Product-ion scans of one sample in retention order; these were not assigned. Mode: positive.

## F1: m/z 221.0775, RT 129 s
mz,intensity
221.0813,999
130.9937,162
180.0412,128
156.0423,109
105.0380,103
99.0500,89
104.9941,87
177.0881,83

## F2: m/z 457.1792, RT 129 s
mz,intensity
457.1836,999
393.2109,509
394.2088,140
395.2156,77
375.2038,66
393.1052,46
308.1840,41
261.1066,33
223.0319,33
393.0655,30
420.4566,30
233.0461,28
163.0443,26
369.1289,25

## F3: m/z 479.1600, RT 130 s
mz,intensity
479.1629,999
393.1887,39
267.1610,38
209.0707,37
249.0325,33
221.0882,31
182.0592,30
299.1162,30
85.0321,28
233.0750,28
371.1643,28
375.1946,28
327.1433,27
263.1282,27

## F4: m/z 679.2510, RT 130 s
mz,intensity
365.1322,999
337.1053,531
366.1350,261
338.1096,93
365.0587,82
367.1382,31
367.1035,31
337.0161,30
365.0212,27
339.0966,22
365.9969,22

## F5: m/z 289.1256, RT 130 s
mz,intensity
289.1262,999
215.0260,44
216.9614,41
261.0581,39
189.0487,39
271.1970,35
201.0237,33
227.1058,33
247.0698,29
107.0723,26
244.9717,22
202.0500,22
217.0455,20
287.1133,16

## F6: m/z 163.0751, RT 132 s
mz,intensity
163.0733,999
105.0290,440

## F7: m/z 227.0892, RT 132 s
mz,intensity
227.0863,999
183.0677,259
149.0264,183
161.0650,147
121.0553,144
200.9909,144
190.1178,142
211.1055,134
129.0487,130
210.0737,127
166.0622,122
209.1074,117
181.0150,95
155.0587,93

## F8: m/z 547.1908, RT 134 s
mz,intensity
337.1062,999
338.1126,240
233.0855,117
365.1084,82
337.0201,65
233.0518,63
339.1088,55
280.8666,38
417.0848,36
235.0336,35
465.3121,32
190.0348,27
377.0990,26
234.0764,24

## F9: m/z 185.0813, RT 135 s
mz,intensity
185.0782,999
153.0531,328
156.1158,153
107.0841,138
154.0673,133
89.0620,131
95.0876,131
122.0682,118
153.0196,113
169.0608,109
125.0495,106

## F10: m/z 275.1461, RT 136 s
mz,intensity
275.1471,999
240.1406,324
134.9567,206
187.0760,142
213.0295,142
240.0643,117
273.1929,117

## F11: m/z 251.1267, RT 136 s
mz,intensity
251.1244,999
121.0990,84
147.0998,68
173.0498,58
207.1033,55
155.0074,53
192.1354,53
237.9868,21

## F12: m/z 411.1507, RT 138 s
mz,intensity
365.1440,999
409.2059,607
391.1726,334
366.1354,151
409.1273,144
277.0871,122
303.1038,106
233.0692,87
392.1027,87
211.0996,86
204.0000,83
352.3229,80
199.0569,76
229.0606,76

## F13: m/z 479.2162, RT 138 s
mz,intensity
461.2088,999
161.0999,573
407.0631,558
109.0014,522
134.1039,514
315.0900,493
235.0868,456
153.1127,434
207.9221,389
241.0600,389
269.1245,389
269.2435,382
277.0583,382
153.0307,367

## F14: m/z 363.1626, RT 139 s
mz,intensity
363.1631,999
305.1522,109
361.2658,22
163.0759,18
244.1217,17
249.0898,15
233.0680,14
210.9467,14
255.0941,14
327.0879,14
170.0445,14
229.1201,14
243.0974,14
251.1321,14

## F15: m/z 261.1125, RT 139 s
mz,intensity
261.1156,999
243.1085,117
101.0286,84
177.0570,72
199.1330,72
221.0395,61
197.1073,59
221.0623,49
181.0653,46
203.0366,41
123.0835,38

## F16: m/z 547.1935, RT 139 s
mz,intensity
337.1064,999
233.0785,175
338.0994,143
352.2346,76
338.0349,37
335.1854,36
286.0154,33
233.0494,30
383.0463,30
459.1001,30
441.1572,29
224.9737,28
274.0963,27
335.2454,27

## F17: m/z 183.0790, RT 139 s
mz,intensity
177.9792,999
155.1066,637
111.1213,456
159.9564,456
165.1158,439
160.9722,396
181.0854,344
165.0161,293

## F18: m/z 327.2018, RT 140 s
mz,intensity
165.0793,999
177.1017,663
237.0335,604
325.0660,562
301.0980,520
239.1514,462
283.2178,462
291.0968,462
105.0343,445
227.0260,428
233.0952,411
265.2622,411
202.1136,403
267.1158,403

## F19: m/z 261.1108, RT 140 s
mz,intensity
261.1132,999
244.1311,132
125.0953,124
179.1106,122
147.1415,117
200.0243,115
243.1293,70
192.1064,49
195.9597,38
221.0849,19

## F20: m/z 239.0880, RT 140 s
mz,intensity
239.0855,999
163.0647,381
106.0406,260
105.0373,244
194.0965,236
199.1017,208
164.0751,201
211.1365,193
163.1101,177
177.0925,165
203.0457,145
209.0246,122
221.1114,118

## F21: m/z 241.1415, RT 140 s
mz,intensity
241.1422,999
223.1349,301
167.0582,227
159.0857,206
95.0863,178
183.1412,175
225.1129,169
103.0677,163
182.1513,148
163.0737,145
207.1706,46

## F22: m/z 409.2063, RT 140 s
mz,intensity
409.2057,999
391.1839,363
137.0490,118
277.0823,118
340.2014,115
377.2567,111
283.0905,105
363.1364,105
149.0715,100
268.0191,96
326.2436,96
163.0813,91
163.0286,89
180.0653,85

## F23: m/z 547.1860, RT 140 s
mz,intensity
337.1048,999
338.1107,178
233.0820,169
233.0554,100
526.9891,56
338.0407,47
484.3164,41
202.9620,38
207.1325,34
502.2708,31
358.9787,31
231.0620,30
251.0826,30
525.1359,27

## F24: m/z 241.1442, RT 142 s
mz,intensity
165.0872,999
105.0196,965
211.1321,932
223.1064,881
163.1086,847
223.0414,847
199.0650,830
111.0594,813
201.1073,711
207.0686,711
198.1497,610
207.1093,542
187.9928,491
156.1973,339

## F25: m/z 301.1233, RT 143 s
mz,intensity
273.0790,999
140.0483,468
151.0271,412
99.0412,404
286.2540,396
218.0852,381
235.0867,381
237.1031,381
285.1039,373
152.1581,365
155.0678,357
283.1796,357
249.0332,341
299.1851,341

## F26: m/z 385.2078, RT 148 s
mz,intensity
371.2212,999
133.0862,415
177.1122,325
283.1814,163
235.0293,132
297.1323,127
383.1590,122
173.0478,109
239.1233,108
147.0634,106
233.1116,106
234.0875,106
103.0411,101
365.1368,97

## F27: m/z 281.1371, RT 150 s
mz,intensity
281.1364,999
265.1433,151
263.2308,126
265.2567,119
229.1238,113
263.1298,104
247.2292,100
271.0764,95
234.1170,76
201.0409,75
213.1779,75
181.1417,72
185.1535,72
279.0303,71

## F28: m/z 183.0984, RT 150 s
mz,intensity
183.1012,999
159.9653,616
141.9478,415
177.9377,342
97.9710,315
89.9434,260
123.0809,255
147.0914,242
125.0949,237
160.9727,237
99.0469,228
160.9453,228
165.0650,192
113.9677,178

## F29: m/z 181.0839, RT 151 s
mz,intensity
181.0826,999
159.9702,193
163.1013,166
153.0856,131
140.0442,129
141.9559,127
121.1065,117
109.0987,113
125.0753,111
179.1615,96
90.9233,90
108.9043,41
136.1293,31

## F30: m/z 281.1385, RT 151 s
mz,intensity
281.1388,999
181.1641,187
181.1239,165
167.0702,158
265.2532,151
245.1503,146
121.0173,137
115.0478,135
167.1059,128
111.0826,118
231.0458,118
227.1458,109
263.1978,109
177.1649,106

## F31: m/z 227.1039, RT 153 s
mz,intensity
189.0376,999
209.1509,943
207.0514,910
209.1119,866
121.1037,855
205.0936,788
206.0751,722
105.0692,677
149.0632,677
181.0526,577
211.1210,566
189.0019,555
163.0284,466
149.8296,411

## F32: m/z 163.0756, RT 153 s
mz,intensity
105.0713,999
105.0414,836

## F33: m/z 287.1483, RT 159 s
mz,intensity
167.0714,999
213.1094,782
163.0767,417
214.1131,271
195.0990,191
287.1523,174
180.0817,112
95.0867,88
269.1790,83
229.0733,79
168.0756,76
135.0783,75
167.0173,75
248.0421,70

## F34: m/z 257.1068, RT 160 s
mz,intensity
251.0616,999
105.0375,502
235.0931,380
199.1186,368
221.1579,313
214.1832,306
216.0275,306
197.0296,270
239.0725,245
255.1483,239
241.0408,214
179.0010,190
235.0723,153
163.0533,141

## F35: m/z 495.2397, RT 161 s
mz,intensity
495.2409,999
437.2300,93
337.1054,51
337.0707,28
438.2366,25
493.2378,23
365.1406,21
437.1607,20
167.0642,19
434.1857,18
273.0386,18
234.0607,16
247.0814,16
313.1859,15

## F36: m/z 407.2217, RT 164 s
mz,intensity
407.2277,999
163.0584,92
287.1559,81
405.1045,78
390.2622,75
219.0757,71
285.0724,69
200.1110,68
221.0662,68
224.1060,68
245.1577,68
315.0539,68
371.2304,67
236.1330,65

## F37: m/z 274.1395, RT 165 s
mz,intensity
161.0595,999
177.0722,949
163.0261,932
241.1247,799
181.0068,782
193.0711,782
167.1015,733
207.0436,699
142.0989,649
143.1086,649
258.1402,616
253.8234,333

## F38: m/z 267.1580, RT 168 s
mz,intensity
249.1109,999
267.1580,510
159.0803,150
231.0963,138
187.0809,87
204.0623,69
261.0623,67
151.1205,64
109.0689,63
161.1003,63
174.0738,62
207.1363,59
213.1181,58
228.2310,58

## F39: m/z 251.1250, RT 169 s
mz,intensity
251.1264,999
159.0730,117
249.1081,111
233.0460,91
174.0662,89
187.0718,78
195.0657,78
211.0265,78
118.0727,74
189.0889,74
129.0563,63
192.0440,62
189.1255,57
107.0835,51

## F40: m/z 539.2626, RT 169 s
mz,intensity
539.2651,999
337.0963,443
281.1320,360
181.0588,336
265.1364,302
482.2359,292
397.0287,288
284.1544,281
275.0816,271
395.2217,240
521.3251,240
338.1171,230
374.1432,230
249.1063,227

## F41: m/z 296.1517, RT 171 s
mz,intensity
296.1502,999
294.1546,169
279.2329,125
277.2161,120
277.1094,118
282.0281,118
89.0600,115
261.2180,112
215.0632,100
171.1037,94
183.1075,93
149.0955,91
209.1449,90
155.0737,87

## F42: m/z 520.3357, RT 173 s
mz,intensity
520.3412,999
503.3048,821
133.0888,263
267.1707,209
288.0175,209
337.0958,203
255.0713,190
211.1221,178
245.0566,175
232.0784,173
249.1147,173
517.5137,173
127.0186,157
308.1223,149

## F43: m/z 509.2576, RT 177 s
mz,intensity
509.2592,999
267.1578,787
268.1624,112
219.1021,69
507.2552,49
181.0450,48
237.1014,28
337.1041,25
220.0988,24
343.1025,23
499.1758,21
203.1026,20
463.2516,20
264.1208,19

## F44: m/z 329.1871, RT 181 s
mz,intensity
311.1270,999
237.0928,973
211.0744,325
293.1214,288
177.1206,211
133.0893,201
312.1241,165
249.1042,150
275.1010,147
221.1438,144
219.0762,137
287.1432,129
241.0958,128
166.0925,125

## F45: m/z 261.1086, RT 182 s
mz,intensity
261.1113,999
109.1010,129
201.1282,82
189.1213,73
181.1208,67
226.0932,66
197.1240,64
188.1273,59
245.1357,59
215.0839,58
222.1209,58
163.0802,55
191.0613,54
165.0869,53

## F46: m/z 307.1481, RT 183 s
mz,intensity
251.1254,999
305.1486,879
253.1541,809
283.0087,709
203.0398,629
305.1055,579
305.2021,539
223.1492,530
235.1073,530
105.0642,519
209.0642,500
291.0974,460
162.0625,439
263.1053,439

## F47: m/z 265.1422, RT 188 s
mz,intensity
265.1421,999
249.1163,86
263.1274,56
201.0582,51
205.0811,50
209.1217,50
263.1462,48
247.1419,42
230.1432,41
143.0707,40
190.0276,40
107.0874,39
254.9778,38
213.0656,37

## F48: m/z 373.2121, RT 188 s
mz,intensity
89.0614,999
133.0852,856
149.0600,552
221.1391,326
357.1107,326
188.1049,313
232.1313,300
183.0985,295
219.0694,295
210.1212,278
253.0864,274
92.0786,269
205.0539,269
362.7127,269

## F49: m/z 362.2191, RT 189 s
mz,intensity
89.0602,999
177.1156,819
133.0852,669
163.0637,591
163.0766,503
337.2000,216
327.2009,209
164.0719,185
267.1745,180
124.0828,166
283.1745,162
89.0370,155
217.1287,151
181.0521,147

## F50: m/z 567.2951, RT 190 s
mz,intensity
567.2933,999
365.1339,133
251.1298,107
283.1654,101
89.0611,96
277.1015,77
337.0864,77
211.1057,75
307.1113,74
267.1550,73
253.1421,72
347.0845,71
179.0885,70
249.0730,68

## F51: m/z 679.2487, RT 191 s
mz,intensity
365.1343,999
337.1049,685
366.1375,199
338.1124,148
365.0556,78
367.1323,39
335.1754,37
109.0632,25
367.2056,25
366.0745,24
337.0158,21

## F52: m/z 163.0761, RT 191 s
mz,intensity
163.0778,999
105.0363,158
141.0146,92
108.0816,60
141.9852,55
92.9760,16

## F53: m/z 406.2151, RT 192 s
mz,intensity
339.2234,999
357.2621,752
211.0282,742
256.0600,702
233.0606,682
126.0972,613
181.0457,603
177.1190,594
301.0782,594
296.1337,574
395.2355,574
281.9453,554
399.1270,534
297.1441,495

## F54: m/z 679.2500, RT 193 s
mz,intensity
365.1356,999
337.1055,540
366.1367,233
338.1052,81
365.0448,67
367.1462,49
167.1013,23
351.1768,23
337.0365,21
227.1464,20
365.2059,20

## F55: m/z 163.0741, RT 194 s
mz,intensity
163.0716,999
105.0365,302
144.1194,178
83.0799,151
105.0721,143

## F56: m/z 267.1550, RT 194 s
mz,intensity
267.1567,999
205.1112,151
265.1360,123
251.1306,119
178.9923,108
215.0165,106
221.1720,102
251.2165,98
207.1337,96
216.0831,96
265.2600,92
239.0409,88
231.1382,86
223.2828,61

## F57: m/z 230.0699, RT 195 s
mz,intensity
230.0708,999
105.0334,938
215.0227,441
197.0128,389
150.0643,333
179.0027,227
149.0625,221
207.0539,199
160.9934,138
212.0907,127
106.0361,103
149.0290,88
181.0425,80
212.0550,71

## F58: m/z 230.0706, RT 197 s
mz,intensity
215.0221,999
105.0348,731
149.0652,542
160.9924,451
150.0652,359
197.0123,270
196.9865,225
183.1318,185
106.0396,170
160.9737,150
216.0340,139
151.0504,130
105.0122,126
207.0558,126

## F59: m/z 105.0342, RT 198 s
mz,intensity
105.0336,999
100.3673,27

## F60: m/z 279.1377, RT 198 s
mz,intensity
279.1351,999
225.0834,204
199.0729,201
237.0939,201
267.0912,145
211.0744,121
261.1236,121
228.0786,82
223.0828,75
195.0807,73
238.1031,69
251.1124,68
233.1457,62
173.0401,61

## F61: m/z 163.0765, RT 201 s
mz,intensity
163.0792,999
105.0289,247
139.9742,160

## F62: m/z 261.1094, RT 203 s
mz,intensity
261.1088,999
225.1351,65
187.1069,60
196.9702,55
237.1085,54
215.0204,53
184.0756,47
240.9845,43
244.0877,41
251.0900,39
243.1520,36
200.0297,35
242.1417,34
163.1178,25

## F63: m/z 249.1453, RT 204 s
mz,intensity
121.0995,999
243.0654,781
131.0766,756
231.1470,705
164.1158,666
187.0674,640
105.0290,602
215.0193,589
205.0786,538
155.0446,500
233.1153,461
123.0822,359
165.8818,269

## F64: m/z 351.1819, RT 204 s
mz,intensity
235.0931,999
293.1365,476
349.1754,305
349.0540,219
277.1054,180
237.1175,156
236.0986,137
349.2266,131
107.0494,126
349.1341,120
167.0384,113
257.0541,111
181.0551,102
294.1347,102

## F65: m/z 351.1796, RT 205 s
mz,intensity
235.0910,999
349.1653,526
349.1983,498
293.1196,390
277.1058,388
349.0758,266
333.1881,260
195.0411,209
261.1292,201
249.1384,192
253.0973,181
181.0292,173
279.1455,173
193.0677,164

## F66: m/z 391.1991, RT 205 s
mz,intensity
127.0429,999
187.0601,619
145.0517,468
103.0389,424
163.0663,320
233.0797,310
211.0952,256
262.0352,229
206.9671,222
210.0443,222
189.1251,219
192.0742,215
133.0940,212
107.0874,205

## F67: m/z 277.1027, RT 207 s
mz,intensity
277.1014,999
245.0406,126
99.0756,101
106.0360,101
207.0348,87
225.0360,87
253.0449,83
275.1252,83
89.0625,72
213.1052,72
249.1311,67
256.9864,55
217.0008,52
259.1855,49

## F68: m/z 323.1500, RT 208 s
mz,intensity
323.1468,999
321.1764,173
261.1548,153
222.9966,151
109.0692,145
168.1136,138
207.1420,134
321.1411,131
248.0334,123
212.0835,120
137.0957,116
321.2456,116
247.2324,114
307.1399,112

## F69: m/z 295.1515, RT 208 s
mz,intensity
293.2174,999
167.0764,860
192.0627,851
123.0491,732
144.1106,702
293.1716,702
101.0532,673
213.0499,663
157.0663,633
179.1520,584
177.0777,564
259.1698,544
195.1548,534
235.1158,524

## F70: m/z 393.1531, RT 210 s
mz,intensity
393.1497,999
233.0848,422
391.2025,246
116.0714,194
373.1881,158
167.0387,152
138.0562,134
293.1347,134
223.1296,128
277.0759,128
181.0319,126
325.1671,120
218.9878,118
174.0584,116

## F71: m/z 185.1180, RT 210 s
mz,intensity
139.1197,999
139.1000,858
185.1203,826
97.0807,653
121.0981,598
144.1409,590
140.0919,503
163.1107,472
97.1029,456
157.1183,393
181.1108,393
91.0522,370
158.1295,370
167.1091,354

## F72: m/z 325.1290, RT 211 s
mz,intensity
325.1335,999
323.1776,436
289.1214,339
251.1643,244
233.0289,231
239.1164,192
173.9950,190
153.0547,180
307.2264,180
225.0987,178
157.0805,175
277.1012,173
285.2838,171
225.0313,168

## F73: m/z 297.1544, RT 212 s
mz,intensity
181.0513,999
237.0948,944
256.0588,643
279.1306,564
211.0812,558
295.1598,545
261.1299,527
163.0678,515
183.1442,515
107.0284,496
251.1321,441
273.0734,429
133.0529,404
192.0765,404

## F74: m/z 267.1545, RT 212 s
mz,intensity
267.1529,999
93.0751,182
221.1371,130
246.0419,130
259.9022,130
209.1024,128
163.1066,124
81.0593,117
233.1434,115
251.1488,113
215.0269,111
184.9747,108
215.0105,106
226.9968,104

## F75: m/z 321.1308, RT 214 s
mz,intensity
321.1328,999
107.0762,57
319.1471,57
285.1495,56
161.0964,46
105.0305,44
221.0856,39
109.0648,37
232.1364,36
199.0917,35
227.0952,34
201.0755,33
287.1702,33
107.0495,33

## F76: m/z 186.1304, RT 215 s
mz,intensity
163.1155,999
172.9564,311
105.0599,306
108.0944,271
163.0546,271
85.0255,262
98.9784,222
109.0499,218
136.9403,182
164.1828,93
83.9513,49

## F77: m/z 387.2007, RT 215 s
mz,intensity
385.1215,999
213.0996,987
359.1409,855
271.1108,795
177.0814,746
345.0501,711
242.9690,699
133.0807,687
274.2456,687
294.9751,687
99.0812,675
385.1841,650
193.0885,638
385.2445,638

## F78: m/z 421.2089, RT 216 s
mz,intensity
98.9852,999
211.1099,232
211.1705,107
116.9956,64
149.0579,24
212.1134,21

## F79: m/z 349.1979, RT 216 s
mz,intensity
349.1961,999
158.0671,117
183.1760,110
308.1042,110
284.2012,109
149.1392,107
168.0822,107
249.1838,105
249.0605,99
139.0759,97
207.0582,97
167.0683,90
210.0382,90
235.0991,90

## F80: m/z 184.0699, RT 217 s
mz,intensity
149.1014,999
109.0622,857
177.9757,766
85.0509,740
96.0570,662
113.9589,649
170.0589,584
181.9399,272

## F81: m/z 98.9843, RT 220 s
mz,intensity
98.9842,999
79.8338,44

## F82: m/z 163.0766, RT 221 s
mz,intensity
163.0789,999
105.0329,232
116.9596,99
144.9850,91

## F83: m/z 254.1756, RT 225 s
mz,intensity
254.1746,999
99.0400,229
98.9885,178
159.1139,175
183.1055,171
191.0760,168
162.1372,137
235.2005,137
219.0914,120

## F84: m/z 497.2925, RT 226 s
mz,intensity
215.1286,999
479.2822,390
303.1827,143
337.1071,139
189.1117,131
216.1219,120
177.1107,117
215.0751,117
133.0869,112
480.2776,103
495.1977,94
299.2366,77
459.1371,76
285.1252,75

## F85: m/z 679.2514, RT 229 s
mz,intensity
365.1367,999
337.1052,457
366.1397,199
338.0999,87
335.1753,81
366.0770,32
367.1536,32
363.2213,27
365.0117,22

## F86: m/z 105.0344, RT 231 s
mz,intensity
105.0343,999

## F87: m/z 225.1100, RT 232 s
mz,intensity
225.1080,999
207.1361,117
151.0335,97
84.9620,87
209.1170,83
184.9776,80
157.1078,66
189.1548,26
222.1295,18

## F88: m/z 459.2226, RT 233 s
mz,intensity
219.0534,999
237.1394,928
334.1083,787
209.1124,696
221.1241,696
359.1527,696
388.1454,646
456.2056,646
223.1015,636
315.1660,636
317.1319,606
133.0913,575
457.1494,575
252.8805,545

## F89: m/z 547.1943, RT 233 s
mz,intensity
337.1036,999
338.1098,183
233.0758,123
234.0798,62
337.0275,33
545.2688,33
221.1164,24
365.1314,22
338.0424,21

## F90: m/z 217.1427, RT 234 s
mz,intensity
217.1399,999
105.0359,659
197.0135,361
171.1365,222
215.0282,215
159.1191,191
105.0134,173
97.0636,166
107.0668,163
162.1003,139
149.9802,125
196.9888,94
91.8848,69
122.1522,69

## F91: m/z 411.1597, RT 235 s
mz,intensity
411.1606,999
409.2075,275
291.1233,241
223.0901,224
291.1140,200
387.9178,197
376.3152,180
233.0895,175
409.2474,166
323.6801,161
226.1475,158
251.0991,154
409.1568,154
351.1747,146

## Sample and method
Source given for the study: environmental samples
Mass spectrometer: maXis
Study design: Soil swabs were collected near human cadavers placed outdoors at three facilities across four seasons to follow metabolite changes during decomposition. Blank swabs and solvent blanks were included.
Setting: temperate forest facility
Method: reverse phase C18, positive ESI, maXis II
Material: soil swab near human cadaver
Treatment: cadaver decomposition
Dataset: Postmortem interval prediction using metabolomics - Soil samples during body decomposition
